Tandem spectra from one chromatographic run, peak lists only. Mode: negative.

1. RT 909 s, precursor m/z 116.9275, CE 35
59.0125 2
60.9919 78
72.9685 31
73.0283 22
74.9927 15
90.9701 5
92.8890 2
98.9397 2
99.0076 3
99.9247 16
116.9275 100

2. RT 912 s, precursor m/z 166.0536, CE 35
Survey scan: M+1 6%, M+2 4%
79.9561 32
80.9639 3
122.0316 1
166.0535 100

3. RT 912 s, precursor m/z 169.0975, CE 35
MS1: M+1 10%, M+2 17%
63.0759 6
71.0128 12
75.9041 7
76.9388 7
95.0437 7
125.0966 23
169.0980 100

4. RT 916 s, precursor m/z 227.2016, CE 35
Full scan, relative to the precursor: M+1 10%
63.0271 3
67.0012 3
95.9370 3
136.1485 4
160.9354 4
200.9568 6
227.2016 100

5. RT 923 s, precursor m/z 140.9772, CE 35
56.9945 12
60.9918 7
74.9926 100
117.0396 4
122.9662 6
140.9772 5

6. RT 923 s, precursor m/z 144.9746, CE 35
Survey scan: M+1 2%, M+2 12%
56.9946 100
60.9919 12
99.0415 6
100.9844 20
101.0595 3

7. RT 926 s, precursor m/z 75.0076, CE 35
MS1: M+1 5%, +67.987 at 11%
53.5257 2
54.9962 1
72.9920 4
73.0285 4
75.0075 100

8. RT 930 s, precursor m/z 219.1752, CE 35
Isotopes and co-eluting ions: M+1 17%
219.0911 1
219.1752 100
219.2203 1
219.2483 1
219.2714 1

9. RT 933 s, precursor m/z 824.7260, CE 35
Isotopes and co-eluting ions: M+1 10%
106.1280 31
172.9131 38
506.8298 57
560.0921 36
612.7988 100
641.7540 44
718.7586 51
739.5830 42

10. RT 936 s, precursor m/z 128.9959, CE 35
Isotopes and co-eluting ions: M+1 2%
58.9926 84
68.9945 62
83.0492 2
84.9502 2
84.9896 2
85.0282 9
128.9959 100

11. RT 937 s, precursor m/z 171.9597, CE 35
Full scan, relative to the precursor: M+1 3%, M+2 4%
57.9003 14
62.3326 13
65.9948 100
77.8490 17
91.2448 17
137.4051 16
153.3968 16

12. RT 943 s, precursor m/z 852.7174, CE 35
70.9256 79
100.0403 76
413.0398 100
418.4452 96

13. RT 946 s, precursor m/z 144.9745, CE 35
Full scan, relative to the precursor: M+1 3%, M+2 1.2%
56.9946 100
60.9919 14
99.0413 2
100.9845 19

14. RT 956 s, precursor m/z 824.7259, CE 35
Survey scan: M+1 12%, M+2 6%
94.1269 8
99.9368 8
400.8669 20
442.7361 10
506.8321 46
612.7972 100
654.6032 10
718.7585 19

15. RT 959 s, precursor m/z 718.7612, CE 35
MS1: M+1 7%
188.9389 39
206.9503 18
255.1013 16
400.8675 76
506.8319 100
612.7985 38

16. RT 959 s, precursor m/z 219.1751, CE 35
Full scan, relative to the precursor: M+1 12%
219.0954 1
219.1317 1
219.1753 100
219.2675 1

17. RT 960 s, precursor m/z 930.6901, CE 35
70.9194 31
177.8646 33
290.2536 38
612.7957 100
718.7632 95
774.9183 46

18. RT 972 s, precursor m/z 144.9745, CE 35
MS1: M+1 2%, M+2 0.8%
56.9946 100
60.9919 13
99.0417 3
100.9845 20

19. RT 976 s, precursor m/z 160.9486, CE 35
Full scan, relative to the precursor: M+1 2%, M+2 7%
60.9919 100
72.9685 64
116.9585 14

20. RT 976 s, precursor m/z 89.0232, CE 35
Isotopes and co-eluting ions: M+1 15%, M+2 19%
51.9504 3
59.0129 4
89.0232 100

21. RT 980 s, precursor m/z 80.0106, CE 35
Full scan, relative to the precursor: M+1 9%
53.4141 75
58.1811 76
59.4444 79
67.7424 95
69.0521 100

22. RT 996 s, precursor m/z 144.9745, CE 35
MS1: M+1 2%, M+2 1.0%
56.9946 100
60.9919 14
99.0415 5
100.9845 17

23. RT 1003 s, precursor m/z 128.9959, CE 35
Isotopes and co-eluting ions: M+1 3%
57.0332 2
58.0470 2
58.9927 76
68.9946 72
85.0283 8
128.9959 100

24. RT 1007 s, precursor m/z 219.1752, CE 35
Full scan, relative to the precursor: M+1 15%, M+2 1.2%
219.0742 1
219.0972 1
219.1398 1
219.1752 100
219.2208 1
219.2615 1

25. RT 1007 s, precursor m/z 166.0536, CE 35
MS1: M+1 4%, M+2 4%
79.9561 35
80.9639 3
122.0319 1
166.0535 100

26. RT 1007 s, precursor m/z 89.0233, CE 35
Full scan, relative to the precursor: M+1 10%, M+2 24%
52.9085 2
59.0126 5
61.0749 3
71.0124 4
73.0103 6
85.1180 3
89.0233 100

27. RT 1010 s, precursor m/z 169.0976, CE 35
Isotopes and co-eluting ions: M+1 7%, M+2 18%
71.0128 7
75.0266 7
125.0959 22
169.0975 100

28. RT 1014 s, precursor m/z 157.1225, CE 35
56.9945 2
60.9919 3
74.9926 27
90.9701 35
113.0594 3
129.8693 2
157.1227 100

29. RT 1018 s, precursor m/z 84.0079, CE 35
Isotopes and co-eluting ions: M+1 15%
51.8022 78
72.3476 100

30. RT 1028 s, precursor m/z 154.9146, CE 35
71.0398 87
140.9431 100

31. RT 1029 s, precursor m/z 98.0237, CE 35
50.7885 4
54.5451 4
57.5826 4
61.0965 4
65.8003 5
68.1856 4
84.4952 5
98.0236 100

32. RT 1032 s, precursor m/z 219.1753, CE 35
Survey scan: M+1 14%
218.9700 1
219.0803 1
219.1315 1
219.1753 100
219.2582 1

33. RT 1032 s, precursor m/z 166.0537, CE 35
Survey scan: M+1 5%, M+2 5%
79.9561 32
80.9639 3
122.0317 1
166.0536 100

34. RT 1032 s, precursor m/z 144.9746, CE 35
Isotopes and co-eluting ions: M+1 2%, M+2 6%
56.9946 100
60.9919 13
83.0491 4
99.0415 5
100.9845 17
101.0599 4

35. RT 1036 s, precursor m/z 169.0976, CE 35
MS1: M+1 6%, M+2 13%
71.0124 9
125.0961 17
169.0975 100

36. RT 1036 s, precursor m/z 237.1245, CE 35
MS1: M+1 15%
59.0126 6
72.9682 4
78.9579 4
132.9890 3
156.0354 4
166.0540 17
181.8566 3
190.8275 3
193.1341 11
237.1244 100

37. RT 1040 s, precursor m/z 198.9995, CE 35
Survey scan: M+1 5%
58.9927 24
60.9919 5
68.9946 27
90.9700 3
128.9959 100
130.9916 2
146.9867 15
154.9593 8

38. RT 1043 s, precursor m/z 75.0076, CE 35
59.8630 1
72.9920 4
73.0285 2
75.0076 100

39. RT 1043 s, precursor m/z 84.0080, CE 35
64.0909 100

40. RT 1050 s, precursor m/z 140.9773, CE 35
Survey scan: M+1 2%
56.9945 7
74.9926 100
82.0717 2
90.9700 3
117.0396 4
122.9666 2

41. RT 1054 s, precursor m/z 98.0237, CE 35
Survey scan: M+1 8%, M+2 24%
51.5000 3
57.2444 4
72.2130 4
73.4317 4
75.8537 4
79.5761 4
91.2419 5
98.0236 100

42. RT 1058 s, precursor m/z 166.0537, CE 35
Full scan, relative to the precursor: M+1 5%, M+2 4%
79.9561 31
80.9639 3
122.0318 1
166.0536 100

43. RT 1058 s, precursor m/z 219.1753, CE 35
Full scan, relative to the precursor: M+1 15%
219.0904 1
219.1317 1
219.1408 1
219.1753 100
219.2202 1
219.2695 1

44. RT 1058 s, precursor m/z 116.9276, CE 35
60.9919 100
72.9685 37
73.0283 16
74.9926 11
90.9702 4
99.0076 2
99.9245 6
116.9274 48

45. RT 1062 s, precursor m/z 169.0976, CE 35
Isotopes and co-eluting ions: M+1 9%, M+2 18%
56.0201 5
125.0959 22
169.0975 100

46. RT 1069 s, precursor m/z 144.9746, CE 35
56.9946 100
60.9919 16
73.9146 3
75.8821 3
99.0415 7
100.9845 19
101.0595 10

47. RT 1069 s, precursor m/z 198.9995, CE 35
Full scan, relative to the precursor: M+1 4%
58.9926 22
68.9945 25
90.9701 3
128.9958 100
146.9865 15
154.9590 10
176.9412 3

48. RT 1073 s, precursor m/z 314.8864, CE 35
78.9577 6
258.7496 6
274.8932 7
296.8746 100
314.8846 77

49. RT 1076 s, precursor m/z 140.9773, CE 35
56.9945 3
74.9926 100
117.0400 3
122.9663 3

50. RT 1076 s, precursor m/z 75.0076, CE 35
67.8361 2
72.9919 5
75.0075 100

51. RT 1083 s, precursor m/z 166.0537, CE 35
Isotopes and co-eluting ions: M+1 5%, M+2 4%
79.9561 34
80.9640 3
122.0320 1
166.0535 100

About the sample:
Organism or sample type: Mus musculus
MS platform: Thermo Q Exactive Orbitrap
Run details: material: fetal heart; time: embryonic day 10; genotype: Akita diabetic dam; treatment: 13C-glucose infusion of dam for 3 hours; health: diabetic pregnancy (hyperglycemic)
Project: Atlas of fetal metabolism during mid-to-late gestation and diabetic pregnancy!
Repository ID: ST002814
